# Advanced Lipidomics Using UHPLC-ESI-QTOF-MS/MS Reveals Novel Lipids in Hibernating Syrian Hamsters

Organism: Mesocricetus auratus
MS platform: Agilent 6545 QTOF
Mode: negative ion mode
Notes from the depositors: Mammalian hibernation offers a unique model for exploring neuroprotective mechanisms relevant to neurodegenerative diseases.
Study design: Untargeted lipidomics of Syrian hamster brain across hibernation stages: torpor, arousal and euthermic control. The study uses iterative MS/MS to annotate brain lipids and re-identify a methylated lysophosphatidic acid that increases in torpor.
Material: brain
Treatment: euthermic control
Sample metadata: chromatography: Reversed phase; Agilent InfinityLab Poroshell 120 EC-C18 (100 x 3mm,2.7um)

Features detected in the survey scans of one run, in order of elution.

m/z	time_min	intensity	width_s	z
860.566	11.07	2.9e3	12	-
972.641	11.07	2.6e3	8	1
906.633	11.07	1.4e3	19	1
895.575	11.07	1.1e3	9	-
1050.620	11.07	9.2e2	14	1
353.201	11.07	7.9e2	3	-
703.538	11.08	1.2e3	10	-
969.620	11.08	1.1e3	15	-
845.582	11.09	1.4e3	10	1
817.560	11.09	1.2e3	9	-
1028.539	11.09	1.2e3	10	1
866.540	11.09	8.1e2	13	-
758.487	11.09	7.3e2	10	1
783.534	11.10	4.8e3	10	1
187.060	11.10	8.0e2	27	-
841.603	11.10	5.3e3	11	1
886.614	11.10	4.7e3	17	-
132.922	11.10	9.9e2	32	-
470.277	11.11	4.0e3	64	-
443.259	11.11	1.6e3	17	-
844.579	11.12	2.4e3	11	-
582.369	11.12	1.3e3	14	1
116.928	11.13	2.4e3	93	-
519.284	11.13	1.4e3	37	-
304.046	11.13	8.1e2	24	-
1016.622	11.15	1.8e3	7	1
855.584	11.15	7.9e2	8	-
852.618	11.15	3.9e3	6	1
700.585	11.15	1.3e3	5	1
867.599	11.15	1.2e3	11	-
471.280	11.15	1.2e3	65	-
897.641	11.15	8.0e2	2	-
1098.624	11.15	7.6e2	6	1
816.617	11.16	5.1e3	7	1
902.565	11.16	4.7e3	7	1
994.640	11.16	3.4e3	7	1
934.619	11.16	2.3e3	6	1
852.539	11.16	2.2e3	7	1
850.543	11.16	1.9e3	7	1
956.559	11.17	1.8e3	7	1
1096.804	11.17	1.3e3	8	1
855.632	11.18	5.2e3	7	-
870.645	11.18	4.6e3	7	1
898.675	11.18	3.6e3	8	1
768.553	11.18	2.6e3	14	1
1048.805	11.18	2.2e3	7	1
1082.789	11.18	1.4e3	6	1
482.298	11.18	1.4e3	34	-
815.618	11.18	1.3e3	6	-
869.647	11.18	1.1e3	8	-
353.206	11.18	7.7e2	3	-
874.556	11.19	3.7e3	6	1
1062.821	11.19	2.2e3	7	1
1055.558	11.19	1.8e3	13	-
854.577	11.19	1.3e3	8	-
271.227	11.19	1.2e3	34	-
1110.819	11.19	1.1e3	7	1
294.179	11.19	1.1e3	38	-
1076.834	11.20	1.6e3	8	1
914.645	11.20	1.6e3	9	-
900.568	11.20	7.5e2	6	-
340.202	11.20	1.7e3	26	-
1090.848	11.20	9.6e2	7	1
1042.636	11.20	9.4e2	7	-
876.559	11.21	1.6e3	8	-
730.289	11.21	1.4e3	27	1
940.659	11.21	1.1e3	7	-
812.291	11.21	1.0e3	26	-
872.503	11.21	9.8e2	12	-
881.648	11.22	4.0e3	5	-
1054.555	11.22	3.4e3	13	-
648.286	11.22	2.7e3	26	1
811.552	11.22	2.1e3	7	-
1088.835	11.22	1.8e3	5	-
1020.656	11.22	1.4e3	8	1
960.634	11.22	1.3e3	7	1
893.527	11.22	1.1e3	12	-
1136.836	11.22	1.1e3	4	1
879.558	11.22	9.1e2	4	-
956.612	11.23	5.8e3	5	1
842.630	11.23	4.7e3	4	1
928.582	11.23	4.3e3	5	1
924.692	11.23	2.3e3	5	1
566.283	11.23	2.3e3	25	1
1074.820	11.23	2.1e3	4	1
812.527	11.23	1.4e3	11	1
299.258	11.23	1.2e3	50	-
1102.852	11.23	1.1e3	5	1
1122.821	11.23	1.1e3	5	1
822.625	11.23	1.0e3	6	1
938.653	11.24	4.9e3	7	1
896.657	11.24	3.7e3	5	1
826.468	11.24	1.5e3	6	1
756.553	11.24	1.1e3	11	1
1108.805	11.24	1.0e3	5	1
1476.075	11.25	4.1e3	7	1
784.502	11.25	2.7e3	11	1
878.555	11.25	1.5e3	6	-
1089.839	11.25	1.3e3	5	-
544.300	11.25	1.2e3	13	-
917.552	11.25	1.1e3	12	-
825.525	11.25	1.0e3	10	-
895.661	11.25	9.8e2	5	-
789.544	11.25	9.0e2	18	-
1548.179	11.25	3.4e3	5	1
835.543	11.25	2.9e3	10	1
1522.163	11.25	1.5e3	5	1
877.560	11.25	9.7e2	7	-
811.525	11.26	3.3e3	10	-
1558.077	11.26	1.1e3	7	1
880.593	11.26	9.1e2	7	-
134.894	11.26	7.8e2	9	-
703.549	11.27	1.9e3	9	-
1500.075	11.28	3.0e3	5	1
824.522	11.28	2.0e3	11	-
848.530	11.28	1.1e3	10	-
780.580	11.28	8.9e2	10	-
884.774	11.29	1.6e3	6	-
906.534	11.29	1.2e3	11	-
1582.078	11.29	8.6e2	5	1
890.727	11.30	4.7e3	6	1
1316.085	11.30	2.8e3	5	1
862.694	11.30	1.3e3	5	1
868.618	11.30	1.3e3	5	-
628.319	11.30	8.7e2	6	-
856.742	11.30	5.0e3	7	1
664.567	11.30	4.8e3	7	1
876.711	11.30	4.1e3	6	1
904.742	11.30	3.5e3	5	1
525.467	11.30	3.2e3	7	1
983.018	11.30	2.3e3	3	-
626.304	11.30	1.8e3	13	-
780.555	11.30	1.3e3	7	1
866.505	11.30	1.2e3	12	1
631.546	11.30	1.1e3	6	-
836.534	11.30	1.1e3	6	-
696.486	11.31	6.0e3	6	1
842.726	11.31	5.8e3	7	1
610.540	11.31	3.9e3	6	1
996.552	11.31	3.6e3	7	1
1130.078	11.31	3.4e3	4	1
592.528	11.31	1.6e3	6	1
1078.555	11.31	1.6e3	6	-
650.301	11.31	1.4e3	8	1
780.564	11.31	1.1e3	5	1
830.688	11.31	1.1e3	6	1
1136.557	11.31	1.0e3	14	-
885.777	11.31	9.3e2	7	-
777.612	11.31	7.6e2	5	-
644.507	11.31	7.5e2	3	-
870.758	11.32	4.1e3	6	1
158.974	11.32	3.7e3	7	1
584.541	11.32	2.6e3	6	1
648.567	11.32	2.3e3	6	-
696.576	11.32	1.3e3	6	1
568.297	11.32	9.8e2	8	-
644.461	11.33	3.9e3	6	1
130.943	11.33	2.7e3	6	-
654.565	11.33	1.2e3	6	1
608.560	11.33	1.1e3	6	-
846.791	11.33	9.0e2	5	-
663.569	11.33	8.8e2	7	-
692.598	11.33	8.4e2	6	-
684.522	11.33	8.4e2	6	-
908.640	11.33	7.8e2	16	-
732.304	11.33	7.5e2	5	-
646.502	11.34	1.2e3	6	1
1079.556	11.34	1.1e3	9	1
930.540	11.34	9.3e2	9	-
640.552	11.34	8.1e2	7	-
635.504	11.35	1.6e3	6	1
916.654	11.35	8.8e2	11	1
664.517	11.35	7.5e2	4	-
1056.560	11.35	7.3e2	12	-
126.058	11.35	1.7e3	13	-
802.640	11.35	1.2e3	6	1
876.573	11.35	1.2e3	5	1
965.998	11.35	8.3e2	38	-
127.054	11.36	6.2e3	43	-
794.569	11.36	4.4e3	6	-
940.562	11.36	1.6e3	7	-
870.622	11.36	1.1e3	13	-
285.221	11.36	9.5e2	4	-
764.559	11.37	3.6e3	6	1
981.649	11.37	3.2e3	5	1
651.475	11.37	2.8e3	6	1
1063.651	11.37	1.6e3	5	1
303.231	11.37	1.1e3	13	-
846.562	11.37	9.7e2	3	-
859.564	11.38	2.2e3	7	1
147.004	11.38	1.1e3	21	-
176.948	11.38	9.4e2	8	-
185.080	11.38	8.1e2	8	-
355.284	11.38	7.9e2	34	-
429.013	11.38	7.6e2	7	-
757.499	11.39	8.8e2	5	-
941.566	11.39	8.2e2	6	-
1148.618	11.40	2.0e3	5	1
101.060	11.40	1.3e3	15	-
798.562	11.40	1.1e3	6	-
